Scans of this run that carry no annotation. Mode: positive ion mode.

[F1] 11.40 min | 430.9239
(158.9632,0.166), (226.9511,1.000), (227.9580,0.065), (252.8779,0.031), (294.9338,0.046), (362.9274,0.064), (429.2365,0.045), (429.3157,0.077)

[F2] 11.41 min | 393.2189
(144.0725,0.787), (149.0223,0.480), (158.9623,1.000), (184.8975,0.827), (218.1897,0.600), (226.9511,0.920), (284.2983,0.520), (308.9500,0.507), (350.2806,0.587), (351.1900,0.600), (391.2007,0.533), (391.2429,0.627)

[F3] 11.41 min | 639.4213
(129.9867,0.393), (158.9672,0.348), (160.9667,0.326), (162.1380,0.452), (170.0919,0.363), (174.9409,0.341), (186.0847,0.333), (226.9549,0.422), (265.9616,0.629), (282.3098,0.326), (301.1810,0.474), (311.2964,0.578), (336.9304,0.341), (414.2182,0.378), (436.9373,0.341), (492.1677,0.370), (520.5042,0.363), (569.3076,1.000), (570.3082,0.556), (633.8745,0.333), (637.3023,0.341), (637.5320,0.496)

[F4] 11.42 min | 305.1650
(123.9633,0.424), (138.0593,0.489), (236.9051,0.533), (238.8998,0.424), (239.0782,0.543), (240.9560,0.554), (245.0263,0.380), (261.1369,0.467), (288.1753,0.598), (289.1762,0.391), (303.0973,0.489), (303.1314,1.000), (303.2292,0.456)

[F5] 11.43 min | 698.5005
(158.9622,0.133), (226.9510,1.000), (235.1341,0.114), (267.0524,0.092), (284.8302,0.110), (289.2541,0.095), (294.9430,0.200), (311.2932,0.163), (345.6956,0.103), (421.8315,0.097), (423.4436,0.116), (430.9144,0.542), (430.9962,0.095), (498.8998,0.170), (507.5812,0.095), (527.2278,0.101), (544.3787,0.103), (566.8862,0.254), (665.3939,0.108), (673.6437,0.092), (687.5638,0.112), (696.5164,0.101)

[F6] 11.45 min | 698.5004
(158.9653,0.222), (216.9191,0.126), (226.9520,1.000), (227.9552,0.132), (301.2162,0.177), (309.1887,0.144), (360.2597,0.126), (430.9160,0.417), (453.3943,0.162), (460.7939,0.132), (498.8943,0.411), (530.8346,0.189), (566.8978,0.330), (567.8834,0.132), (631.4081,0.132), (633.4052,0.129), (634.8715,0.156), (655.1470,0.129), (660.5375,0.153), (684.3805,0.129), (696.5140,0.138), (696.6392,0.165)

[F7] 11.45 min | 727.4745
(200.9500,0.385), (226.9541,0.725), (252.8709,0.404), (265.9743,0.505), (292.2445,0.440), (320.8668,0.651), (345.0121,0.404), (346.7851,0.486), (354.8481,0.486), (430.8993,0.404), (439.4799,0.431), (496.5720,0.459), (525.8301,0.761), (591.8304,0.440), (592.8115,0.550), (657.3648,0.596), (662.7747,0.422), (685.4402,1.000), (687.4193,0.422), (694.6497,0.459), (725.3638,0.404), (725.4260,0.422)

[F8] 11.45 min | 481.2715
(214.2482,0.067), (215.2135,0.083), (243.1240,0.111), (278.9099,0.067), (312.0791,0.065), (315.1914,0.072), (368.7979,0.082), (415.9100,0.069), (434.2966,0.072), (438.4604,0.111), (441.3003,0.297), (442.3084,0.098), (446.0926,0.074), (447.0767,0.067), (452.2382,0.078), (474.8173,0.100), (478.0587,0.076), (478.5244,0.069), (479.2529,0.070), (479.3348,0.054), (479.3915,0.052), (481.2652,1.000)

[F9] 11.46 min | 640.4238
(129.9893,0.590), (151.9684,0.225), (158.9760,0.298), (165.0121,0.242), (171.1035,0.242), (177.0536,0.303), (226.9487,1.000), (227.9544,0.303), (295.9306,0.275), (301.1753,0.275), (307.1902,0.259), (353.1929,0.230), (364.9211,0.315), (401.9330,0.292), (445.4706,0.236), (452.4964,0.242), (569.3179,0.562), (571.0227,0.264), (611.4296,0.247), (617.0280,0.292), (636.6852,0.236), (637.5392,0.230)

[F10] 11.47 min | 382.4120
(158.1530,1.000), (158.9584,0.446), (159.1570,0.587), (171.1949,0.435), (175.9586,0.533), (209.0398,0.511), (236.9085,0.478), (238.1047,0.413), (245.1146,0.456), (247.1034,0.511), (294.1978,0.587), (299.1513,0.544), (313.2057,0.456), (313.3678,0.435), (328.3217,0.446), (339.2197,0.522), (340.3629,0.446), (342.2236,0.565), (347.7760,0.456), (349.1618,0.467), (358.1668,0.674), (380.2358,0.478)

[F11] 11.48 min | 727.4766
(165.0891,0.446), (167.1798,0.471), (220.2208,0.405), (226.9501,0.347), (252.8734,0.637), (261.0126,0.405), (284.8179,0.388), (317.2021,0.355), (320.8594,0.620), (335.0745,0.347), (388.8704,0.372), (418.8301,0.372), (452.5310,0.355), (494.5670,0.355), (594.5507,0.554), (604.3401,0.455), (643.3930,0.364), (685.4343,1.000), (686.4376,0.810), (699.0114,0.504), (723.5169,0.364), (724.7671,0.438)

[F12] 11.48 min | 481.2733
(100.0887,0.231), (158.9587,0.131), (175.9486,0.160), (209.0413,0.135), (228.9595,0.174), (230.2261,0.142), (242.9258,0.124), (256.2644,0.160), (281.9065,0.131), (284.2874,0.138), (301.1512,0.145), (338.0356,0.145), (343.1668,0.135), (375.2129,0.135), (438.4798,0.170), (441.2974,1.000), (442.2998,0.089), (446.0681,0.138), (478.2379,0.174), (478.3361,0.117), (478.5421,0.124), (479.5012,0.145)

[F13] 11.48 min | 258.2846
(99.8578,0.961), (133.0824,0.980), (187.0642,0.686), (189.0876,0.941), (208.9276,0.764), (215.0154,0.941), (218.1641,0.882), (240.1513,0.921), (240.2685,0.784), (246.9001,0.745), (256.2672,0.568), (256.3028,1.000)

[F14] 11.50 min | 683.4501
(158.9665,0.772), (221.0933,0.489), (226.9506,0.674), (261.1063,0.489), (265.9623,0.478), (274.1418,0.468), (327.1887,0.468), (340.3748,0.511), (352.2820,0.457), (361.0244,0.500), (379.9277,0.478), (494.5593,0.457), (532.9081,0.457), (566.9062,0.489), (613.3318,1.000), (613.8652,0.468), (615.3356,0.892), (617.3713,0.478), (679.9073,0.598), (680.1460,0.554), (680.4783,0.740), (681.4373,0.478)

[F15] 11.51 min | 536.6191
(158.9665,0.442), (197.9824,0.558), (200.9592,0.463), (226.9500,0.432), (254.2377,0.463), (255.2892,0.453), (265.9613,1.000), (266.9792,0.474), (268.2986,0.853), (270.3150,0.537), (284.2931,0.568), (312.3193,0.463), (337.1476,0.474), (399.0190,0.442), (421.2333,0.442), (424.7986,0.495), (429.3022,0.568), (453.7859,0.495), (470.1690,0.442), (520.5876,0.474), (533.4876,0.579), (534.5854,0.442)

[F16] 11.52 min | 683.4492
(158.9649,0.049), (185.1316,0.070), (214.1589,0.102), (226.9519,0.116), (243.1841,0.048), (272.1555,0.051), (285.0069,0.046), (294.9451,0.051), (301.0278,0.046), (362.9286,0.059), (362.9676,0.047), (380.9375,0.052), (408.2801,0.054), (430.9178,0.058), (469.9366,0.052), (500.8456,0.055), (613.3461,0.064), (637.1052,0.048), (680.4117,0.100), (680.4584,0.072), (681.5090,0.066), (683.4401,1.000)

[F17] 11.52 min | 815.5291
(107.9658,0.105), (226.9538,0.140), (265.9585,0.123), (294.2295,0.098), (325.0779,0.090), (336.9324,0.203), (362.9359,0.186), (404.9214,0.128), (430.9193,0.142), (456.2616,0.088), (542.3228,0.151), (566.8859,0.088), (566.9190,0.098), (676.8860,0.098), (747.4127,0.088), (789.5158,0.115), (811.5101,0.117), (812.6274,0.123), (813.5469,0.107), (813.5979,0.155), (813.6412,0.109), (815.5190,1.000)

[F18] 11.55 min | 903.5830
(226.9522,1.000), (294.9377,0.222), (430.9150,0.278), (461.2371,0.255), (492.2491,0.327), (498.9032,0.252), (503.2470,0.418), (520.2430,0.454), (521.2485,0.474), (537.2480,0.425), (538.2565,0.284), (548.2710,0.346), (565.2447,0.696), (606.2825,0.745), (607.2563,0.330), (608.2900,0.281), (625.2629,0.536), (626.2515,0.379), (634.8771,0.402), (770.8565,0.359), (885.5577,0.408), (886.5503,0.327)

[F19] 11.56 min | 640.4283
(158.9596,0.772), (188.0998,0.895), (214.1638,0.860), (226.9490,0.947), (269.3086,0.737), (271.1473,0.860), (296.2904,0.772), (301.1819,0.895), (311.2897,0.947), (313.3040,0.807), (361.2579,0.754), (367.0764,0.754), (371.1447,0.824), (471.7484,0.842), (526.4208,0.947), (529.9107,0.895), (552.6071,0.772), (569.3163,0.982), (570.3765,0.754), (596.5219,1.000), (637.4491,0.912), (638.6447,0.947)

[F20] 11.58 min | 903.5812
(226.9513,1.000), (430.9113,0.308), (460.2177,0.186), (461.2321,0.186), (492.2521,0.324), (503.2506,0.176), (519.2390,0.229), (520.2457,0.417), (521.2507,0.300), (522.2467,0.186), (538.2564,0.417), (548.2657,0.215), (565.2403,0.337), (566.2514,0.178), (575.2597,0.204), (593.2790,0.178), (606.2815,0.583), (607.2620,0.211), (625.2614,0.357), (626.2596,0.202), (635.2835,0.192), (886.5542,0.211)

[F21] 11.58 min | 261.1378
(107.1309,0.411), (173.2232,0.400), (177.9517,0.600), (204.0986,0.444), (220.2490,0.533), (235.2893,0.644), (257.8151,0.411), (258.2850,0.434), (259.0795,0.923), (259.1143,0.434), (259.1461,0.467), (259.2151,0.444), (259.2807,1.000)

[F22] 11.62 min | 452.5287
(69.0596,0.494), (129.9826,0.494), (155.0260,0.580), (158.9585,0.531), (218.9230,0.494), (228.2702,0.494), (239.1405,0.679), (242.2782,0.543), (245.9501,0.506), (278.7041,0.518), (315.1775,0.605), (360.7248,0.630), (381.9271,0.592), (385.1747,0.815), (385.2270,0.568), (386.0924,0.728), (405.3161,0.605), (413.2682,0.704), (450.1237,0.555), (450.3571,1.000), (450.7363,0.543), (450.9612,0.592)

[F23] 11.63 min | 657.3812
(123.0922,0.836), (209.0483,0.627), (227.2310,0.702), (252.8838,0.672), (290.8922,0.627), (304.2672,0.687), (319.2539,0.836), (320.8668,0.687), (335.2892,0.791), (352.3446,0.642), (406.9083,0.642), (420.8973,0.776), (494.5670,1.000), (525.8184,0.642), (526.2520,0.806), (538.3604,0.672), (588.5575,0.642), (593.8224,0.627), (609.4632,0.971), (654.9335,0.657), (655.3715,0.717), (655.4606,0.717)

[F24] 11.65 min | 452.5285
(121.0686,0.592), (158.9630,0.671), (184.2134,0.645), (197.9728,0.618), (208.0531,0.697), (214.2505,0.592), (216.9261,0.645), (221.0949,0.645), (223.2843,0.632), (226.9517,0.895), (246.7896,0.697), (284.3096,0.697), (293.0983,0.697), (338.1694,0.697), (390.1924,0.592), (413.2609,0.658), (420.2305,0.618), (421.2184,0.724), (449.2686,0.803), (450.0978,1.000), (450.2497,0.684), (450.3288,0.658)

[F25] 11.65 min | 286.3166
(144.1035,0.494), (159.0985,0.587), (160.1194,0.627), (216.9243,0.694), (244.2635,0.547), (245.8806,0.640), (284.3007,1.000)

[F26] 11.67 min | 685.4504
(158.9633,0.100), (226.9525,0.159), (243.9523,0.055), (261.1107,0.052), (265.9590,0.050), (304.1200,0.053), (321.1648,0.049), (362.9224,0.066), (363.9355,0.061), (367.3454,0.049), (386.1335,0.053), (397.0822,0.049), (430.9218,0.064), (488.8874,0.054), (498.8932,0.060), (524.2424,0.057), (539.3187,0.052), (637.5165,0.077), (657.3774,0.072), (682.4738,0.050), (683.1755,0.053), (683.4308,1.000)

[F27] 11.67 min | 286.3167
(166.0921,0.882), (180.8761,0.725), (239.1424,1.000), (268.3056,0.804), (284.2922,0.745), (284.3302,1.000)

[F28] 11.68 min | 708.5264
(226.9486,0.150), (275.2712,0.094), (362.9299,0.092), (430.9016,0.110), (439.2041,0.160), (440.2104,0.191), (495.2649,1.000), (495.5589,0.124), (496.2678,0.333), (502.9456,0.117), (517.1759,0.103), (551.3231,0.687), (551.4243,0.099), (552.3345,0.234), (553.3250,0.112), (607.3873,0.386), (608.3880,0.124), (643.1116,0.114), (663.4496,0.959), (664.4506,0.414), (696.8148,0.105), (706.4866,0.128)

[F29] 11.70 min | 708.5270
(226.9463,0.047), (383.1406,0.066), (401.9254,0.042), (439.2007,0.260), (440.2035,0.139), (441.2017,0.039), (495.2640,1.000), (496.2687,0.339), (497.2686,0.068), (551.3260,0.558), (552.3297,0.212), (553.3237,0.075), (607.3880,0.158), (608.3873,0.086), (609.3933,0.032), (663.4512,0.681), (664.4525,0.296), (665.4541,0.108)

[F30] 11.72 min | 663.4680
(158.9861,0.164), (226.9855,0.198), (243.9776,0.058), (255.0978,0.058), (327.1320,0.080), (362.9801,0.295), (383.0432,0.062), (383.1993,0.236), (430.9803,0.148), (439.2687,0.593), (440.2753,0.121), (442.2710,0.070), (495.3376,1.000), (496.3478,0.324), (497.3442,0.081), (498.9633,0.069), (551.4100,0.177), (552.4141,0.102), (607.4845,0.379), (608.4861,0.146), (609.4933,0.062), (620.9390,0.069)

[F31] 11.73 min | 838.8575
(158.9877,0.126), (173.1049,1.000), (173.1846,0.070), (175.1488,0.070), (178.1582,0.107), (226.9855,0.674), (227.9867,0.112), (232.9350,0.077), (362.9818,0.108), (401.9976,0.060), (408.3799,0.073), (430.9764,0.145), (440.2140,0.063), (472.9959,0.073), (498.9721,0.093), (566.9783,0.168), (634.9788,0.099), (686.5264,0.065), (686.5681,0.065), (702.9658,0.179), (770.9757,0.066), (771.5954,0.072)

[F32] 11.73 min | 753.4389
(62.9538,0.057), (94.0811,0.157), (226.9868,0.214), (252.9159,0.056), (266.0055,0.099), (362.9797,0.105), (419.3146,0.063), (419.8047,0.053), (424.3608,0.057), (551.4553,0.070), (566.9835,0.056), (653.7588,0.050), (655.6227,0.058), (663.5972,0.050), (683.8745,0.050), (685.5352,1.000), (686.4638,0.080), (686.5414,0.542), (687.5478,0.195), (726.5805,0.053), (751.6116,0.080), (751.7378,0.058)

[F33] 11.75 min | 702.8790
(159.0264,0.585), (227.0447,0.611), (228.0525,0.111), (340.3164,0.117), (363.0737,0.323), (431.0887,0.815), (439.3732,0.283), (495.4688,1.000), (495.5240,0.120), (496.4732,0.150), (499.1052,0.235), (500.1548,0.124), (522.4525,0.117), (536.1134,0.115), (551.5544,0.422), (567.1191,0.122), (607.6367,0.203), (663.7204,0.887), (699.2719,0.113), (699.6823,0.138), (699.7843,0.171), (700.8675,0.111)

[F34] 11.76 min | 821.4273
(156.1998,0.060), (159.0327,0.093), (160.1770,0.056), (163.1992,0.053), (183.1362,0.053), (227.0412,0.060), (282.0467,0.054), (363.0763,0.072), (400.1180,0.051), (480.7190,0.055), (661.6899,0.055), (685.7138,1.000), (686.7163,0.406), (686.8104,0.054), (687.7159,0.188), (688.7153,0.067), (725.6622,0.057), (726.6868,0.064), (817.8492,0.073), (818.9023,0.104), (819.8697,0.053), (819.9096,0.110)

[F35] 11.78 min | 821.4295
(157.1381,0.065), (159.1508,0.066), (162.1954,0.134), (164.1722,0.066), (257.2177,0.063), (363.0613,0.109), (369.3449,0.081), (418.0744,0.101), (447.0682,0.085), (485.1639,0.063), (485.9934,0.073), (486.9984,0.088), (494.7651,0.081), (521.5387,0.063), (685.7120,1.000), (686.7142,0.781), (687.7142,0.105), (688.7247,0.095), (730.1848,0.065), (818.0117,0.078), (818.8901,0.112), (819.9120,0.112)

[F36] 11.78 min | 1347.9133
(159.0292,0.035), (227.0406,0.057), (235.2237,0.049), (243.0331,0.041), (267.0765,0.041), (363.0747,0.054), (431.0944,0.073), (635.1306,0.051), (645.1076,0.036), (666.1579,0.036), (685.7123,1.000), (686.5599,0.038), (686.7131,0.406), (687.7255,0.139), (688.7106,0.038), (688.7471,0.068), (704.1339,0.035), (726.7437,0.047), (946.2478,0.038), (991.1805,0.036), (997.2140,0.036), (1130.0831,0.042)

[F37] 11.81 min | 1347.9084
(227.0163,0.146), (266.0427,0.083), (362.3550,0.083), (363.0298,0.119), (466.9741,0.085), (471.3070,0.094), (499.0741,0.193), (533.0535,0.100), (542.0714,0.100), (682.2455,0.083), (683.0256,0.106), (685.5406,0.083), (685.6414,1.000), (686.6451,0.293), (687.6498,0.191), (688.6721,0.098), (727.6700,0.085), (733.0387,0.094), (897.0688,0.091), (1009.6401,0.096), (1021.0443,0.100), (1179.1580,0.096)

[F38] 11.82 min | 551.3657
(126.9892,0.249), (209.0725,0.269), (226.9835,0.700), (265.9979,0.259), (270.0271,0.238), (281.9868,0.415), (310.0388,0.238), (324.9187,0.254), (361.2341,0.249), (430.9778,1.000), (446.1610,0.285), (473.4388,0.238), (481.3264,0.451), (498.9750,0.290), (518.4075,0.269), (519.9161,0.300), (548.4024,0.358), (548.6556,0.472), (549.3713,0.383), (549.4172,0.503), (549.4731,0.238), (549.5576,0.606)

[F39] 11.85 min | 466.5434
(129.9826,0.698), (133.0636,0.865), (149.0327,0.406), (158.9679,0.448), (215.2649,0.604), (226.9512,1.000), (227.2025,0.417), (238.2503,0.552), (240.2359,0.438), (264.9287,0.427), (265.1166,0.448), (265.9611,0.511), (274.3437,0.542), (275.1651,0.448), (333.9435,0.417), (337.1554,0.406), (408.4488,0.511), (408.4890,0.511), (463.2891,0.760), (463.7731,0.938), (464.3053,0.938), (464.5112,0.427)

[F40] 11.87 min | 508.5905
(117.0861,0.500), (129.9848,0.679), (142.0566,0.526), (168.0144,0.615), (174.9388,0.679), (226.9549,0.871), (243.9392,0.602), (287.1466,0.590), (309.1539,0.654), (371.2252,0.551), (437.2324,0.936), (441.2950,0.667), (442.2914,0.628), (443.2850,0.513), (443.9096,0.551), (445.4163,0.628), (488.5151,0.602), (502.1716,0.526), (505.2134,0.577), (505.5182,0.538), (506.5293,0.526), (506.5727,1.000)

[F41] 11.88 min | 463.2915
(149.0267,0.266), (156.1481,0.249), (158.9619,0.408), (159.9864,0.243), (188.0697,0.219), (226.9518,1.000), (227.9504,0.367), (242.2917,0.503), (259.0866,0.207), (266.2797,0.243), (271.1505,0.272), (279.7283,0.219), (298.1672,0.254), (303.1465,0.237), (373.2142,0.367), (393.2121,0.450), (394.2030,0.278), (419.3045,0.207), (420.3135,0.278), (422.0944,0.254), (460.2858,0.296), (460.9949,0.278)

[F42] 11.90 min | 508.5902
(158.9660,0.444), (226.9586,1.000), (235.1286,0.489), (240.2651,0.500), (243.1179,0.744), (256.2632,0.722), (282.3106,0.478), (333.3966,0.489), (339.3940,0.588), (354.8819,0.544), (419.3062,0.478), (439.1563,0.500), (440.1436,0.489), (442.2895,0.689), (453.4114,0.511), (467.5172,0.667), (467.8013,0.511), (469.3411,0.489), (505.3520,0.456), (505.8129,0.456), (506.3457,0.511), (506.5657,0.700)

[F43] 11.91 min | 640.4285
(90.9888,0.562), (122.0828,0.646), (137.1398,0.490), (143.0856,0.458), (163.1003,0.469), (216.2455,0.448), (265.9517,0.511), (282.2705,0.521), (294.0199,0.438), (294.9420,0.448), (338.3498,0.490), (343.2326,0.479), (365.0467,0.490), (447.9147,0.458), (594.3073,0.500), (596.0018,0.594), (637.5180,0.656), (637.5788,0.479), (637.7039,1.000), (638.4593,0.781), (638.6125,0.594), (638.6707,0.531)

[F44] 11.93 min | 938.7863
(226.9491,1.000), (282.8839,0.103), (291.2225,0.099), (294.9375,0.112), (347.7914,0.105), (362.9293,0.215), (430.9103,0.297), (464.2188,0.103), (469.9093,0.139), (470.9194,0.105), (494.5578,0.105), (498.9072,0.105), (500.8840,0.107), (522.6002,0.232), (557.0327,0.099), (566.8795,0.168), (584.2056,0.112), (634.8695,0.162), (702.8616,0.162), (743.3989,0.103), (770.8527,0.101), (876.7419,0.101)

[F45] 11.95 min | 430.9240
(156.9958,0.057), (158.0199,0.048), (158.9615,0.132), (159.9597,0.048), (160.9682,0.057), (184.8869,0.087), (213.1058,0.055), (221.1379,0.052), (226.0213,0.074), (226.7939,0.048), (226.9493,1.000), (227.9501,0.048), (242.8736,0.057), (289.1472,0.051), (294.9369,0.073), (311.2962,0.052), (362.9212,0.097), (392.1462,0.065), (428.3057,0.087), (428.7193,0.060), (429.2625,0.094), (429.3137,0.099)

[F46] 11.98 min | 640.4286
(107.0692,0.500), (122.0955,0.489), (129.9842,0.762), (136.1133,0.602), (185.0920,0.568), (197.9781,0.637), (227.1668,0.602), (229.0756,0.534), (231.1346,0.489), (282.3260,0.534), (323.2797,0.580), (336.9221,0.523), (353.2288,0.557), (362.9224,0.762), (365.9692,0.523), (439.1604,0.500), (464.5376,0.523), (569.3063,0.989), (570.3101,0.773), (638.3911,1.000), (638.5470,0.943), (638.6708,0.727)

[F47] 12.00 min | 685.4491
(109.1016,0.067), (111.1211,0.080), (158.9671,0.146), (209.0339,0.070), (226.9527,0.236), (265.9638,0.101), (361.2467,0.062), (362.9268,0.115), (388.2816,0.066), (447.9023,0.139), (457.2934,0.070), (533.2515,0.061), (537.0129,0.080), (568.8966,0.070), (599.5933,0.065), (615.3538,0.065), (619.4435,0.086), (668.4337,0.062), (681.3373,0.070), (683.4370,1.000), (683.5247,0.080), (683.6038,0.074)

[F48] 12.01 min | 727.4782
(158.9661,0.117), (219.1763,0.120), (226.9498,0.207), (227.9576,0.115), (231.1903,0.105), (289.1230,0.107), (317.9182,0.105), (337.3112,0.110), (353.8106,0.112), (430.9232,0.135), (448.3826,0.112), (561.2587,0.110), (592.8201,0.173), (602.5014,0.107), (660.8092,0.115), (670.1688,0.163), (684.3603,0.143), (685.4351,1.000), (686.2098,0.112), (686.4374,0.855), (687.4448,0.322), (725.4587,0.156)

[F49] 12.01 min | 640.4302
(108.0771,0.448), (120.9881,0.429), (122.0973,0.524), (129.9943,0.457), (136.1070,1.000), (200.1019,0.400), (226.9513,0.562), (259.1636,0.486), (265.9606,0.514), (268.1407,0.524), (269.2989,0.400), (298.2842,0.467), (336.8544,0.438), (346.3149,0.448), (568.4153,0.429), (569.3161,0.771), (571.3039,0.600), (609.9547,0.571), (637.4886,0.705), (637.5488,0.410), (638.4083,0.724), (638.5503,0.724)

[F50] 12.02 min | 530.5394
(156.9855,0.094), (158.9626,0.128), (197.9881,0.090), (226.9531,1.000), (228.9498,0.118), (263.1266,0.096), (294.9390,0.152), (326.8850,0.098), (362.9280,0.152), (384.2265,0.100), (401.9521,0.107), (430.9084,0.096), (453.7859,0.111), (460.8810,0.120), (525.6121,0.120), (527.2899,0.149), (527.3884,0.103), (527.4366,0.141), (527.5445,0.139), (528.2892,0.128), (528.3216,0.190), (528.5529,0.440)

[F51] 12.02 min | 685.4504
(122.0987,0.100), (178.0912,0.089), (180.9578,0.087), (226.9518,0.273), (257.1018,0.091), (301.1310,0.104), (329.2498,0.102), (343.2233,0.095), (351.1027,0.100), (430.9008,0.102), (430.9327,0.100), (476.4343,0.106), (480.9499,0.093), (494.5667,0.124), (567.8936,0.091), (571.4957,0.117), (599.4098,0.102), (622.3463,0.091), (645.6123,0.093), (653.4541,0.091), (683.4365,1.000), (683.5589,0.095)

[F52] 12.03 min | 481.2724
(151.1457,0.456), (176.9404,0.366), (184.8878,0.376), (259.7477,0.386), (284.3081,0.386), (286.3083,0.604), (369.1433,0.396), (371.1497,0.356), (390.9186,0.416), (413.2329,0.416), (441.3022,1.000), (442.2729,0.436), (442.3064,0.723), (444.0997,0.476), (446.2918,0.426), (446.7838,0.436), (462.4941,0.366), (474.3081,0.485), (478.0213,0.436), (478.5346,0.307), (479.2448,0.396), (479.3748,0.356)

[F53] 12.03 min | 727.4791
(90.9796,0.077), (129.9897,0.121), (223.0479,0.099), (226.9509,0.088), (231.1879,0.079), (252.8972,0.105), (253.0681,0.079), (277.1985,0.116), (296.9357,0.075), (311.2475,0.077), (325.0560,0.085), (356.1627,0.083), (401.3442,0.077), (430.8985,0.075), (539.8592,0.085), (592.8087,0.077), (685.4357,1.000), (686.4461,0.506), (686.5610,0.088), (687.4476,0.351), (724.2947,0.083), (725.4385,0.158)

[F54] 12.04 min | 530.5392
(158.9641,0.175), (163.1538,0.058), (188.1026,0.074), (226.9526,1.000), (227.9536,0.075), (283.3250,0.052), (289.0892,0.064), (294.9461,0.084), (305.1643,0.058), (323.3029,0.056), (325.0571,0.053), (359.2182,0.065), (362.9305,0.119), (381.3048,0.068), (430.9281,0.056), (456.7446,0.055), (496.8342,0.053), (527.2913,0.089), (527.5497,0.096), (528.4985,0.053), (528.5554,0.275), (528.8257,0.057)

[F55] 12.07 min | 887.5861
(146.9993,0.260), (158.9709,0.312), (226.9494,1.000), (294.9243,0.266), (316.1454,0.266), (362.9286,0.457), (419.2155,0.266), (430.9145,0.474), (452.4996,0.480), (466.5325,0.913), (469.5624,0.266), (469.9333,0.543), (486.2302,0.266), (494.5620,0.289), (498.9509,0.381), (521.4220,0.266), (634.8798,0.295), (659.5236,0.301), (817.5197,0.312), (822.6891,0.272), (828.5348,0.341), (869.5894,0.312)

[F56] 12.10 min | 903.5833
(158.9621,0.142), (226.9512,0.644), (396.4231,0.171), (430.9096,0.174), (498.9095,0.175), (515.2425,0.408), (516.2451,0.150), (563.2632,0.189), (566.8884,0.213), (575.2654,0.924), (576.2679,0.349), (591.2623,0.327), (592.2576,0.153), (593.2727,0.204), (602.2642,0.114), (623.2849,0.150), (634.8705,0.168), (635.8793,0.117), (661.3017,1.000), (662.3023,0.577), (770.8441,0.128), (901.5703,0.149)

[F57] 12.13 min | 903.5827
(158.9651,0.100), (226.9521,0.482), (362.9243,0.202), (467.5439,0.116), (473.2376,0.137), (487.2480,0.126), (515.2455,0.262), (516.2458,0.112), (531.2403,0.088), (547.2693,0.108), (563.2599,0.117), (575.2688,0.581), (576.2680,0.217), (591.2642,0.124), (592.2726,0.121), (601.2911,0.105), (661.3018,1.000), (662.3090,0.335), (663.2988,0.092), (702.8679,0.112), (838.8232,0.091), (869.5530,0.112)

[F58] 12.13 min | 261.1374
(142.1326,1.000), (158.1440,0.911), (190.9795,0.933), (201.0714,0.866), (259.1217,0.866), (259.2832,0.755)

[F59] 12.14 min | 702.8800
(158.9657,0.145), (159.9637,0.042), (192.1364,0.059), (226.9520,0.480), (294.9387,0.088), (362.9277,0.324), (363.9318,0.052), (401.9412,0.048), (430.9137,1.000), (431.9227,0.113), (432.9250,0.090), (498.9021,0.291), (499.9098,0.067), (566.8876,0.176), (567.8953,0.088), (617.8737,0.048), (634.8845,0.122), (663.4950,0.042), (698.9753,0.059), (699.3909,0.044), (699.4285,0.061), (700.4075,0.051)

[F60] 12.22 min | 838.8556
(158.9614,0.079), (173.0721,0.086), (226.9503,1.000), (227.9538,0.116), (265.9651,0.124), (294.9373,0.134), (362.9227,0.260), (430.9118,0.645), (431.9164,0.119), (498.8985,0.170), (499.9108,0.083), (566.8881,0.827), (568.8801,0.115), (594.8966,0.072), (634.8729,0.371), (702.8626,0.528), (703.8667,0.103), (770.8535,0.187), (771.4894,0.072), (835.6194,0.095), (836.3066,0.069), (838.8447,0.068)

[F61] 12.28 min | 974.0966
(158.9671,0.153), (226.9525,0.287), (294.9390,0.086), (334.1602,0.086), (362.9296,0.536), (363.9348,0.086), (364.9440,0.088), (382.3121,0.083), (430.9171,0.228), (455.3051,0.094), (465.2221,0.108), (466.5337,1.000), (467.5350,0.223), (468.5425,0.148), (469.9345,0.121), (566.8829,0.091), (634.8838,0.228), (667.8724,0.083), (702.8720,0.245), (838.8475,0.224), (906.8211,0.091), (907.8702,0.084)

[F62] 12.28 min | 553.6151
(210.1142,0.075), (240.2589,0.086), (254.2802,0.086), (268.3002,0.083), (270.3148,0.162), (298.3463,0.102), (312.3259,0.149), (339.0824,0.091), (341.3544,0.146), (360.8267,0.081), (482.2892,0.083), (492.5666,0.076), (508.5453,1.000), (509.5483,0.363), (510.5612,0.084), (534.3501,0.084), (550.4149,0.078), (550.5856,0.086), (550.6195,0.091), (551.3551,0.588), (551.6341,0.204), (551.8330,0.125)

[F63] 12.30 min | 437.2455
(148.0891,0.745), (149.0279,1.000), (184.8903,0.796), (185.1541,0.678), (185.8806,0.745), (200.9545,0.881), (270.9850,0.695), (279.0907,0.542), (286.3057,0.745), (322.8500,0.627), (346.7647,0.644), (368.3526,0.678), (368.9908,0.796), (371.1463,0.474), (372.1669,0.644), (434.2032,0.610), (434.2774,0.678), (435.2178,0.474)

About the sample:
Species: Cyanobacteria
Acquired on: maXis
Preparation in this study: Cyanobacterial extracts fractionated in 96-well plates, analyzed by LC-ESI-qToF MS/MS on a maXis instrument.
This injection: method: LC-ESI-qToF MS/MS, maXis
Title: Cyanobacteria
Repository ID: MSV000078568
